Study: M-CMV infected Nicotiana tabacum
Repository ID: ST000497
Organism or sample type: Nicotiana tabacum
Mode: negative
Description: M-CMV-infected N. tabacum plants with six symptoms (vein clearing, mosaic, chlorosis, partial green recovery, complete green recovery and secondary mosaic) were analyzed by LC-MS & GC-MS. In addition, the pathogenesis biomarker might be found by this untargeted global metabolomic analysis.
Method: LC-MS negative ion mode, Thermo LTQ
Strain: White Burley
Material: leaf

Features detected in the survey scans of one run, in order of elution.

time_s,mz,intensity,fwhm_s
375,935.2,1.8e3,4
375,780.7,1.6e3,7
375,824.6,1.3e3,6
375,354.7,1.2e3,4
375,930.1,1.2e3,4
375,939.1,8.5e2,4
375,978.6,8.3e2,3
375,893.5,7.2e2,2
375,242.9,5.0e3,5
375,914.5,2.5e3,5
375,816.8,1.6e3,2
375,231.0,7.2e2,18
375,971.0,6.9e2,5
375,949.8,6.6e2,2
376,250.5,3.6e3,2
376,856.3,1.1e3,2
376,221.0,9.7e2,20
376,203.0,9.7e2,16
376,264.2,1.4e3,5
376,265.0,1.3e3,10
376,209.1,1.2e3,17
376,305.2,7.3e2,3
377,403.1,1.4e3,3
377,370.9,1.4e3,7
377,204.2,9.2e2,3
377,546.5,8.6e2,3
377,220.2,7.7e2,13
377,374.9,7.5e2,3
377,809.4,7.5e2,3
377,362.0,7.2e2,3
377,356.8,3.2e3,8
377,272.9,1.4e3,11
377,327.2,1.2e3,4
377,363.9,7.6e2,3
378,250.8,4.7e3,10
378,272.8,1.8e3,4
378,484.8,1.3e3,5
378,417.9,1.0e3,5
378,524.3,9.1e2,4
378,398.8,8.4e2,6
378,362.8,7.8e2,6
378,498.8,6.9e2,8
378,371.8,1.0e3,3
378,364.9,9.2e2,5
378,303.4,8.5e2,4
379,440.6,3.2e3,4
379,432.9,9.7e2,7
379,247.0,9.6e2,10
379,462.8,8.8e2,4
379,395.9,8.2e2,4
379,367.9,7.2e2,3
379,278.9,1.6e3,2
379,266.6,1.2e3,4
379,295.2,1.1e3,16
379,244.2,1.1e3,4
379,456.6,1.1e3,4
379,440.1,9.2e2,5
379,438.1,8.7e2,2
379,478.7,8.3e2,9
379,399.4,7.9e2,4
379,416.7,7.3e2,5
379,312.2,7.1e2,12
379,387.9,6.7e2,9
380,160.3,2.6e3,11
380,378.8,1.0e3,7
380,308.5,9.5e2,3
380,410.0,7.6e2,3
380,387.1,7.6e2,3
380,222.0,7.1e2,4
380,210.0,7.1e2,12
380,286.7,1.2e3,11
380,344.9,7.8e2,7
380,233.1,7.5e2,8
380,454.7,6.6e2,5
381,394.9,7.8e2,11
381,267.0,1.2e3,21
381,350.7,1.0e3,14
381,230.0,8.4e2,19
381,433.2,6.7e2,6
382,228.2,1.3e3,8
382,272.4,1.2e3,7
382,291.1,6.6e2,3
382,146.0,4.6e3,25
382,254.5,4.5e3,16
382,127.0,3.2e3,26
382,198.1,1.4e3,19
382,212.1,9.6e2,23
382,271.2,9.3e2,4
383,118.1,1.5e3,30
383,225.0,1.0e3,29
383,258.6,7.9e2,6
383,396.8,7.0e2,8
383,86.2,1.3e3,10
384,207.0,1.5e3,25
384,314.9,7.7e2,8
384,442.7,6.6e2,3
384,266.7,1.1e3,4
384,215.1,8.9e2,16
385,312.8,1.2e3,8
385,206.2,1.2e3,13
